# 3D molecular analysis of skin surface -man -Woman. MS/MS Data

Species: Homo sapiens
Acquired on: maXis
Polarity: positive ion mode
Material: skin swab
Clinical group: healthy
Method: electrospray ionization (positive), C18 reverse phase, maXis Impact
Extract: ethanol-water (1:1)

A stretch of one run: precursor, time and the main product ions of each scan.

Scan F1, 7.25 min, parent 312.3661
279.0327 100
161.0841 92
151.1062 84
310.1289 75
308.7497 69
243.0811 66
186.1040 64
263.7059 64
222.0101 62
293.2429 62
281.3448 52
167.0959 51
203.9185 51
298.9591 51
300.0820 51
141.8167 44
170.1248 44
236.0849 41

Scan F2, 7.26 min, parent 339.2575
337.1031 100
105.0688 41
292.0546 37
220.0896 35
185.8895 32
201.0608 32
201.0834 29
264.0518 27
337.1538 27
269.1867 26
250.1418 22
339.2561 17
335.8540 16
337.0587 13
337.2890 10

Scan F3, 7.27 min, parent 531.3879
531.3845 100
317.2035 12
311.2890 12
375.2068 10
473.0293 9
457.0587 8
331.2190 7
189.1600 7
370.6750 7
509.2371 7
312.3023 6
425.7922 6
427.2186 6
455.8000 6
471.3080 6
213.1353 6
528.7682 5
529.3389 5

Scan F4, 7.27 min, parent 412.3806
412.3757 100
311.2920 25
213.1498 18
267.1623 17
410.7559 16
312.2953 16
355.2052 12
379.2194 12
310.3006 11
371.1581 11
109.0993 10
185.0003 10
369.2280 10
257.1340 10
154.1749 9
239.2358 9
114.0863 9
410.3969 8

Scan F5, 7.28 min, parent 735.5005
199.1376 100
733.4628 96
702.4629 93
192.1749 91
283.0899 91
732.5519 91
385.1688 89
715.4464 89
657.2106 87
643.4605 84
427.2041 82
428.2518 82
525.2931 82
370.2039 80
315.2391 78
222.1048 76
365.1204 76
498.9012 76

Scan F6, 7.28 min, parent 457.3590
454.3691 100
219.0954 89
426.1866 89
282.3068 84
339.3241 84
455.4389 84
428.7173 79
455.3316 79
297.0004 73
397.1723 71
247.1756 66
386.8034 65
438.2025 63
453.7456 61
205.9613 58
399.2924 58
435.2452 58
455.2775 56

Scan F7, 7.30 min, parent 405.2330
325.2668 100
326.2725 19
329.6591 13
403.3105 12
155.0235 12
161.1241 12
326.1487 12
380.2311 12
147.1465 10
151.0104 10
263.2884 10
270.2353 10
168.0668 9
236.1393 9
366.1855 8
328.3558 8
384.0129 7
326.9292 4

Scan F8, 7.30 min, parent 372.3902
370.3734 100
354.3740 69
334.1955 52
171.0993 47
324.3672 46
370.2378 44
288.9261 42
303.1612 41
369.3689 36
303.3172 32
291.9960 31
370.3017 28
245.2638 27
370.4006 27
253.0709 25
311.2896 23
354.1401 13
370.7205 12

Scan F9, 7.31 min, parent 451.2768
451.2720 100
411.3000 29
211.0913 28
224.0367 28
433.3407 27
310.1634 27
317.2066 25
145.0990 25
228.7745 24
105.1155 24
449.3290 23
93.0649 22
385.1839 22
209.0546 21
413.3293 21
449.2493 21
177.1159 20
414.3249 20

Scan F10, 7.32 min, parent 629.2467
603.0721 100
395.2451 93
610.3179 93
105.0360 78
218.9302 78
306.1211 77
221.1267 75
213.1001 73
626.5975 73
427.2098 72
446.3896 72
627.4061 72
195.2079 70
258.9337 67
427.2633 67
233.1819 63
465.2732 63
294.9250 60

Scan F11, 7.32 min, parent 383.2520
107.0684 100
329.0235 37
342.1895 31
338.3345 26
351.1986 26
187.0224 25
327.0192 25
303.2871 24
217.0084 22
381.3110 22
240.7866 13
368.8719 11
193.0089 4

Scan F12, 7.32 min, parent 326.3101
93.0688 100
221.2126 94
308.2945 84
275.2646 80
289.2545 78
307.1597 78
326.3070 78
261.1227 76
324.1800 74
267.2628 68
307.2576 68
311.2862 66
285.2705 62
168.9945 58
324.3540 52
324.7448 30
266.2454 28
